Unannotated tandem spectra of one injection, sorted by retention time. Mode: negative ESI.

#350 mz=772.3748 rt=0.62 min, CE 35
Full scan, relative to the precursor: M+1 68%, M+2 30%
mass/charge | height
--- | ---
90.124 | 0.215
92.081 | 0.216
100.933 | 0.860
115.920 | 0.428
144.052 | 0.293
158.974 | 1.000
322.350 | 0.505
365.220 | 0.462
458.523 | 0.427
534.687 | 0.432
594.381 | 0.490
670.386 | 0.421
677.811 | 0.438
705.678 | 0.453

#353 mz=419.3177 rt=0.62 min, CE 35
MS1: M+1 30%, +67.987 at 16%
mass/charge | height
--- | ---
89.024 | 1.000
89.085 | 0.171
97.907 | 0.150
119.110 | 0.162
133.912 | 0.168
136.065 | 0.190
138.094 | 0.169
148.956 | 0.335
156.087 | 0.164
224.117 | 0.156
243.981 | 0.163
357.281 | 0.239
373.984 | 0.180

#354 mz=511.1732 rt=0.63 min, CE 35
mass/charge | height
--- | ---
72.890 | 0.263
80.924 | 0.272
102.956 | 1.000
211.143 | 0.291
333.071 | 0.914
465.169 | 0.926

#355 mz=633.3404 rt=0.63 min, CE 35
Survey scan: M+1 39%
mass/charge | height
--- | ---
77.020 | 0.908
82.084 | 0.678
128.980 | 0.733
316.789 | 0.730
332.897 | 0.936
334.182 | 0.819
393.163 | 0.897
428.866 | 1.000

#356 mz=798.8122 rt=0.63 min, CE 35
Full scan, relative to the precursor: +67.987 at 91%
mass/charge | height
--- | ---
93.082 | 0.267
112.985 | 0.429
169.071 | 0.480
179.195 | 0.484
240.175 | 0.574
254.915 | 1.000
282.260 | 0.647
322.903 | 0.996
386.791 | 0.526
396.380 | 0.546
441.350 | 0.603
720.432 | 0.579
721.774 | 0.638
775.268 | 0.741
781.699 | 0.672

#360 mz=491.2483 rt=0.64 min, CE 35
mass/charge | height
--- | ---
100.933 | 1.000
110.866 | 0.064
115.920 | 0.468
158.974 | 0.672
242.854 | 0.059
247.732 | 0.059
297.153 | 0.069
331.266 | 0.083
423.956 | 0.060
445.353 | 0.079

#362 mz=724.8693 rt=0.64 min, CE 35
mass/charge | height
--- | ---
112.986 | 0.916
117.975 | 0.498
158.070 | 0.464
226.913 | 0.486
248.900 | 0.660
294.097 | 0.536
316.887 | 0.864
452.862 | 1.000
646.601 | 0.476

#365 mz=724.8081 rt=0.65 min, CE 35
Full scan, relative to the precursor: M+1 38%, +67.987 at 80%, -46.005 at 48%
mass/charge | height
--- | ---
112.985 | 0.771
126.042 | 0.453
194.189 | 0.528
218.000 | 0.448
248.900 | 0.865
316.887 | 1.000
390.072 | 0.505
406.744 | 0.454
452.863 | 0.910

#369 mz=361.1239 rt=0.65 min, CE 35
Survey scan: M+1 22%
mass/charge | height
--- | ---
61.988 | 1.000
68.003 | 0.059
105.849 | 0.057
110.050 | 0.056
163.066 | 0.060
199.174 | 0.057

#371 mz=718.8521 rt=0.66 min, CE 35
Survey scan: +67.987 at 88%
mass/charge | height
--- | ---
212.095 | 0.659
310.930 | 0.941
337.287 | 0.689
339.673 | 0.759
597.143 | 0.693
672.360 | 1.000

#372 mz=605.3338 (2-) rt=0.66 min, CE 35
mass/charge | height
--- | ---
112.985 | 0.150
115.920 | 0.234
120.224 | 0.125
144.025 | 0.112
147.289 | 0.159
147.297 | 0.185
147.306 | 0.467
147.317 | 0.403
147.325 | 0.209
147.344 | 0.165
147.377 | 0.127
158.975 | 0.595
173.405 | 1.000
179.999 | 0.129
188.774 | 0.144
198.087 | 0.129
214.961 | 0.120
227.944 | 0.154
331.485 | 0.149
523.919 | 0.143
926.200 | 0.164
969.723 | 0.172

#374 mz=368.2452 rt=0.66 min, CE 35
mass/charge | height
--- | ---
82.030 | 0.153
157.180 | 0.165
199.045 | 0.394
224.076 | 0.457
296.096 | 0.506
324.091 | 1.000
340.091 | 0.171

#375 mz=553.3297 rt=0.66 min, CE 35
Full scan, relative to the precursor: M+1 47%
mass/charge | height
--- | ---
100.933 | 0.438
151.911 | 0.411
158.975 | 1.000
231.147 | 0.365
295.874 | 0.393
467.912 | 0.426

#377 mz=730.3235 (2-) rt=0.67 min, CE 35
mass/charge | height
--- | ---
133.007 | 0.116
135.949 | 0.119
147.289 | 0.171
147.298 | 0.233
147.307 | 0.373
147.317 | 0.524
147.326 | 0.232
147.335 | 0.208
158.974 | 0.193
168.400 | 0.144
173.408 | 1.000
209.402 | 0.136
212.299 | 0.167
224.796 | 0.145
248.307 | 0.156
250.392 | 0.155
441.359 | 0.160
505.919 | 0.182
552.335 | 0.321
572.959 | 0.169
684.430 | 0.267

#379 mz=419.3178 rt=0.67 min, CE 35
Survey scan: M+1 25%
mass/charge | height
--- | ---
82.065 | 0.248
89.024 | 1.000
92.010 | 0.254
104.027 | 0.258
148.956 | 0.656
216.943 | 0.256
286.858 | 0.229
357.282 | 0.359

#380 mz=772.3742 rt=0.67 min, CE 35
mass/charge | height
--- | ---
96.124 | 0.230
99.073 | 0.217
100.933 | 1.000
112.871 | 0.253
115.920 | 0.791
128.970 | 0.335
158.974 | 0.881
271.058 | 0.392
296.063 | 0.370
304.758 | 0.463
340.296 | 0.393
447.120 | 0.534
594.382 | 0.718

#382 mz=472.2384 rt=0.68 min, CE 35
mass/charge | height
--- | ---
100.014 | 0.856
152.957 | 1.000
158.882 | 0.973
174.830 | 0.867
291.216 | 0.961
397.059 | 0.922
407.684 | 0.976
412.135 | 0.921
418.172 | 0.937

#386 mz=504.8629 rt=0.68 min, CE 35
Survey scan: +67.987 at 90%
mass/charge | height
--- | ---
99.110 | 0.447
147.086 | 0.501
164.927 | 1.000
293.016 | 0.481

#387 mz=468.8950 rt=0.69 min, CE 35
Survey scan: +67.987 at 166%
mass/charge | height
--- | ---
76.976 | 0.316
94.006 | 0.332
98.019 | 0.315
118.938 | 0.361
129.975 | 1.000
161.935 | 0.324
170.128 | 0.357
191.207 | 0.359

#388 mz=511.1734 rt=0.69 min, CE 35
mass/charge | height
--- | ---
82.018 | 0.333
102.956 | 0.713
112.985 | 0.488
164.066 | 0.311
214.023 | 0.301
217.824 | 0.328
227.048 | 0.285
238.930 | 0.676
315.061 | 0.465
333.072 | 1.000
335.826 | 0.302
340.390 | 0.478
454.726 | 0.306
465.167 | 0.809

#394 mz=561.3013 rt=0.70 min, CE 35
mass/charge | height
--- | ---
78.004 | 0.594
112.985 | 1.000
130.115 | 0.639
244.794 | 0.687
287.008 | 0.830
441.525 | 0.702

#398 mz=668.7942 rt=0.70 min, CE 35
mass/charge | height
--- | ---
144.824 | 0.753
154.846 | 0.940
257.119 | 0.775
260.873 | 0.933
263.060 | 1.000
267.775 | 0.852
286.101 | 0.769

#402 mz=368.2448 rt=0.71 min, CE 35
mass/charge | height
--- | ---
69.921 | 0.152
85.990 | 0.162
103.910 | 0.180
122.874 | 0.192
156.078 | 0.168
158.108 | 0.163
199.044 | 0.253
224.076 | 0.404
268.066 | 0.292
296.097 | 0.381
322.201 | 0.168
324.092 | 1.000

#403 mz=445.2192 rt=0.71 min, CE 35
mass/charge | height
--- | ---
66.974 | 0.056
68.995 | 0.354
85.067 | 0.054
104.953 | 0.135
112.985 | 1.000
220.908 | 0.056
430.439 | 0.068

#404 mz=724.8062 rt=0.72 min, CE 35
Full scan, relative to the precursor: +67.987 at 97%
mass/charge | height
--- | ---
112.986 | 0.742
133.048 | 0.460
167.872 | 0.407
192.872 | 0.419
199.912 | 0.412
248.899 | 1.000
316.948 | 0.533
329.213 | 0.375
337.727 | 0.423
384.875 | 0.482
437.791 | 0.585

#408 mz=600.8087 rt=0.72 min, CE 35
mass/charge | height
--- | ---
89.882 | 0.419
123.885 | 0.414
139.170 | 0.382
148.175 | 0.406
151.035 | 0.387
168.147 | 0.441
237.231 | 0.424
260.872 | 1.000
328.860 | 0.759
396.846 | 0.484
408.732 | 0.443
446.736 | 0.388
475.001 | 0.383

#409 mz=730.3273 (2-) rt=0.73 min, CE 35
mass/charge | height
--- | ---
158.974 | 0.244
173.402 | 1.000
173.412 | 0.507
195.511 | 0.128
336.781 | 0.120
340.510 | 0.125
379.561 | 0.130
410.956 | 0.126
415.256 | 0.139
447.583 | 0.119
462.283 | 0.167
488.611 | 0.143
552.335 | 0.189
563.728 | 0.120
594.380 | 0.184
599.240 | 0.121
624.650 | 0.126
657.563 | 0.130
684.430 | 0.431
921.689 | 0.121
1131.343 | 0.141
1273.048 | 0.181

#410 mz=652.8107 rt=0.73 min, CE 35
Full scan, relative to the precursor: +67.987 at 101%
mass/charge | height
--- | ---
89.285 | 0.129
120.265 | 0.174
147.240 | 0.141
147.293 | 0.183
147.301 | 0.282
147.311 | 0.678
147.320 | 0.321
147.330 | 0.283
147.339 | 0.165
147.347 | 0.181
161.734 | 0.144
173.408 | 1.000
244.703 | 0.131
244.887 | 0.304
269.415 | 0.129
312.874 | 0.168
448.848 | 0.152

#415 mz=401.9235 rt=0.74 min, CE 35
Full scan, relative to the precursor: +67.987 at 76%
mass/charge | height
--- | ---
68.414 | 0.231
73.503 | 0.249
78.507 | 0.232
90.661 | 0.239
103.243 | 0.260
111.030 | 0.246
129.975 | 0.745
173.402 | 0.648
173.410 | 1.000
207.925 | 0.240
225.594 | 0.240
338.481 | 0.222

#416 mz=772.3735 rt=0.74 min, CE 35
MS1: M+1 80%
mass/charge | height
--- | ---
85.913 | 0.362
100.933 | 1.000
107.003 | 0.357
114.030 | 0.393
119.885 | 0.430
121.138 | 0.444
145.811 | 0.534
145.925 | 0.540
145.933 | 0.460
158.975 | 0.677
230.732 | 0.540
233.211 | 0.587
288.214 | 0.578
440.432 | 0.658

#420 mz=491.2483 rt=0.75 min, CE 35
mass/charge | height
--- | ---
100.933 | 1.000
115.920 | 0.696
158.975 | 0.802
240.850 | 0.071
331.265 | 0.109
376.024 | 0.080
429.927 | 0.075
445.352 | 0.129

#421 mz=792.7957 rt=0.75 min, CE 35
mass/charge | height
--- | ---
112.985 | 0.750
142.933 | 0.631
164.116 | 0.658
248.899 | 0.835
257.752 | 0.874
285.711 | 0.865
302.326 | 0.915
564.186 | 1.000
767.375 | 0.976

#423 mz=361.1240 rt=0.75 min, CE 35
mass/charge | height
--- | ---
61.988 | 1.000
62.972 | 0.069
93.073 | 0.050
123.063 | 0.054
149.915 | 0.055
183.090 | 0.064

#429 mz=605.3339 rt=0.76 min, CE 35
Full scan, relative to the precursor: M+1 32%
mass/charge | height
--- | ---
100.933 | 0.820
112.985 | 0.259
115.920 | 0.547
158.975 | 1.000
202.063 | 0.187
233.160 | 0.171
253.216 | 0.172
267.014 | 0.181
290.936 | 0.174
344.866 | 0.165
456.922 | 0.171
520.904 | 0.212
562.278 | 0.184

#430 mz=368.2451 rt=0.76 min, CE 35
mass/charge | height
--- | ---
100.139 | 0.171
199.045 | 0.304
224.076 | 0.654
277.813 | 0.196
278.948 | 0.203
296.097 | 0.486
307.943 | 0.193
314.229 | 0.217
324.092 | 1.000

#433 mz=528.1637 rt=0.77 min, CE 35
mass/charge | height
--- | ---
76.062 | 0.748
78.107 | 0.706
131.933 | 1.000
227.239 | 0.840
253.788 | 0.825
254.916 | 0.883
324.343 | 0.884
369.112 | 0.725
438.910 | 0.795

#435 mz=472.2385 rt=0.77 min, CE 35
mass/charge | height
--- | ---
87.922 | 0.910
109.070 | 1.000
147.930 | 0.909
195.094 | 0.882
197.233 | 0.893
274.867 | 0.895
397.867 | 0.974

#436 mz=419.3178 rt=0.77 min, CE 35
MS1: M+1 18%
mass/charge | height
--- | ---
89.024 | 1.000
114.966 | 0.198
129.870 | 0.237
148.956 | 0.273
242.048 | 0.213
282.726 | 0.227

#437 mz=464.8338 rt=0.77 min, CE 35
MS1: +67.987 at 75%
mass/charge | height
--- | ---
117.930 | 0.177
130.132 | 0.173
182.871 | 0.188
260.872 | 1.000
328.859 | 0.609
396.847 | 0.227
424.811 | 0.185

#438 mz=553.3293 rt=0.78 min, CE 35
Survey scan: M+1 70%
mass/charge | height
--- | ---
73.876 | 0.562
100.933 | 0.707
158.975 | 1.000
419.907 | 0.442

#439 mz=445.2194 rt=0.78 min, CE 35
mass/charge | height
--- | ---
68.995 | 0.316
101.952 | 0.045
104.930 | 0.049
112.985 | 1.000
138.965 | 0.040
149.991 | 0.041
180.792 | 0.042
296.989 | 0.041
418.260 | 0.047

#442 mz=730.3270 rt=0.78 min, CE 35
mass/charge | height
--- | ---
100.934 | 1.000
125.045 | 0.297
154.132 | 0.289
158.975 | 0.694
165.965 | 0.319
371.057 | 0.272
552.336 | 0.570
622.567 | 0.336
683.605 | 0.331
684.432 | 0.490

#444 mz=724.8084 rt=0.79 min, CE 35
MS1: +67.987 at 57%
mass/charge | height
--- | ---
98.921 | 0.641
101.024 | 0.670
112.986 | 1.000
174.801 | 0.574
218.901 | 0.626
376.006 | 0.594
384.876 | 0.734
520.849 | 0.927
521.016 | 0.661
549.090 | 0.685

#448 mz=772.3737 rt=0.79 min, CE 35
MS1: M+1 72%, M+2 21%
mass/charge | height
--- | ---
94.984 | 0.414
100.933 | 1.000
127.848 | 0.436
149.143 | 0.446
158.974 | 0.793
183.104 | 0.629
196.789 | 0.471
216.208 | 0.548
260.727 | 0.508
339.138 | 0.547
415.757 | 0.542
462.286 | 0.651
726.492 | 0.566
741.935 | 0.631

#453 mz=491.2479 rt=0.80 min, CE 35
mass/charge | height
--- | ---
100.933 | 1.000
115.920 | 0.495
125.938 | 0.057
158.975 | 0.767
350.673 | 0.066
366.677 | 0.063
387.893 | 0.063
445.352 | 0.119

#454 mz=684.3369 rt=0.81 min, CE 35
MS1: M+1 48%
mass/charge | height
--- | ---
106.012 | 0.587
314.683 | 0.743
370.713 | 0.995
506.321 | 1.000
510.694 | 0.812

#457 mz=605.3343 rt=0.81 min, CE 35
mass/charge | height
--- | ---
100.933 | 1.000
115.920 | 0.590
139.021 | 0.234
158.975 | 0.583
217.274 | 0.271
300.988 | 0.291
336.318 | 0.287

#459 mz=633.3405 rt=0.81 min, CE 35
mass/charge | height
--- | ---
103.978 | 0.855
140.993 | 0.734
152.008 | 0.807
218.230 | 0.793
251.886 | 0.813
281.144 | 0.820
283.815 | 0.826
289.194 | 0.781
465.779 | 1.000
478.430 | 0.855

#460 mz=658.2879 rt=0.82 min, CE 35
mass/charge | height
--- | ---
150.880 | 0.064
158.974 | 0.076
163.796 | 0.062
174.999 | 0.055
276.753 | 0.067
290.798 | 0.064
366.115 | 0.062
370.435 | 0.061
375.238 | 0.135
462.285 | 0.111
480.295 | 1.000
612.392 | 0.516
650.936 | 0.082

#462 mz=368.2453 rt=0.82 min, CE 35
mass/charge | height
--- | ---
136.136 | 0.192
199.045 | 0.278
224.076 | 0.990
296.097 | 0.556
324.092 | 1.000
345.238 | 0.242

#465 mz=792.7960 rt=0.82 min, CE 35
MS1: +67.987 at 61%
mass/charge | height
--- | ---
112.866 | 0.477
112.985 | 1.000
177.930 | 0.650
248.898 | 0.792
319.359 | 0.848
436.194 | 0.756
452.794 | 0.689
536.925 | 0.817
745.288 | 0.798

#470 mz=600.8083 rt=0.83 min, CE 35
mass/charge | height
--- | ---
260.872 | 1.000
282.036 | 0.318
328.860 | 0.976
441.126 | 0.435
478.330 | 0.316

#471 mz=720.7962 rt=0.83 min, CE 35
mass/charge | height
--- | ---
85.930 | 0.721
202.817 | 0.817
244.863 | 0.760
443.270 | 1.000
706.137 | 0.884

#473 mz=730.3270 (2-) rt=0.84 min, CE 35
mass/charge | height
--- | ---
126.493 | 0.076
129.452 | 0.068
151.413 | 0.067
158.974 | 0.111
173.404 | 1.000
173.413 | 0.171
184.638 | 0.083
211.017 | 0.080
212.098 | 0.080
237.592 | 0.088
304.039 | 0.088
395.322 | 0.079
435.268 | 0.112
462.283 | 0.101
525.713 | 0.091
552.335 | 0.206
581.609 | 0.103
594.382 | 0.200
684.429 | 0.204
706.822 | 0.109
1078.359 | 0.103
1437.207 | 0.121

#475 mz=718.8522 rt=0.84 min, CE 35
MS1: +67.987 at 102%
mass/charge | height
--- | ---
174.955 | 1.000
246.279 | 0.768
310.871 | 0.753
315.831 | 0.765
390.368 | 0.759
451.798 | 0.675
615.631 | 0.997

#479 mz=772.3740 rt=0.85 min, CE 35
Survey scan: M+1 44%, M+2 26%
mass/charge | height
--- | ---
100.933 | 1.000
114.075 | 0.330
115.920 | 0.517
117.961 | 0.401
154.915 | 0.428
158.975 | 0.448
210.971 | 0.517
236.888 | 0.463
738.821 | 0.533

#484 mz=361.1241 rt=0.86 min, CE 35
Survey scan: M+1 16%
mass/charge | height
--- | ---
61.988 | 1.000
79.034 | 0.055
197.158 | 0.053
198.255 | 0.049
283.851 | 0.055
359.427 | 0.055

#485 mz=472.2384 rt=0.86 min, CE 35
mass/charge | height
--- | ---
69.017 | 0.795
91.862 | 0.794
96.970 | 0.830
139.064 | 1.000
147.144 | 0.839
156.909 | 0.900
246.129 | 0.859
397.144 | 0.992

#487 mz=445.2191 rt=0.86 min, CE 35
mass/charge | height
--- | ---
68.995 | 0.379
92.058 | 0.051
104.953 | 0.124
109.861 | 0.060
112.985 | 1.000
188.238 | 0.051
232.019 | 0.058
282.087 | 0.068
347.403 | 0.068
403.278 | 0.057

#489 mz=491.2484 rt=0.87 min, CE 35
mass/charge | height
--- | ---
100.933 | 1.000
115.920 | 0.639
157.077 | 0.065
158.975 | 0.798
195.822 | 0.062
218.837 | 0.067

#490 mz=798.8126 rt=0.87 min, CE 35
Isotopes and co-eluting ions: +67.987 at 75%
mass/charge | height
--- | ---
91.902 | 0.533
112.985 | 0.728
115.928 | 0.568
124.849 | 0.610
242.200 | 0.707
334.953 | 1.000
383.467 | 0.907
483.734 | 0.810

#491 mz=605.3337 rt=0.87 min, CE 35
mass/charge | height
--- | ---
75.033 | 0.169
80.018 | 0.161
100.933 | 1.000
107.935 | 0.210
112.985 | 0.219
115.920 | 0.677
158.974 | 0.743
193.958 | 0.185
211.146 | 0.187
333.208 | 0.191
340.405 | 0.220
348.078 | 0.219
450.726 | 0.206
544.844 | 0.199

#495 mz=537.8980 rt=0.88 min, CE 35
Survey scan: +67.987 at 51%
mass/charge | height
--- | ---
79.102 | 0.344
85.953 | 0.399
91.125 | 0.422
97.853 | 0.333
129.975 | 1.000
234.208 | 0.354
358.096 | 0.384

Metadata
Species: Homo sapiens
Acquired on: Obitrap ID-X Tribrid
Study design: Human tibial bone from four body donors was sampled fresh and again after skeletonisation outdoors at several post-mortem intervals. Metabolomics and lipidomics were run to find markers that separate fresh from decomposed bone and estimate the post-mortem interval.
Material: tibial bone
Method: HILIC, negative ESI, metabolomics
Time: 2-10 days (fresh, pre-placement)
Decomposition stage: Fresh
Clinical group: deceased body donor
Project: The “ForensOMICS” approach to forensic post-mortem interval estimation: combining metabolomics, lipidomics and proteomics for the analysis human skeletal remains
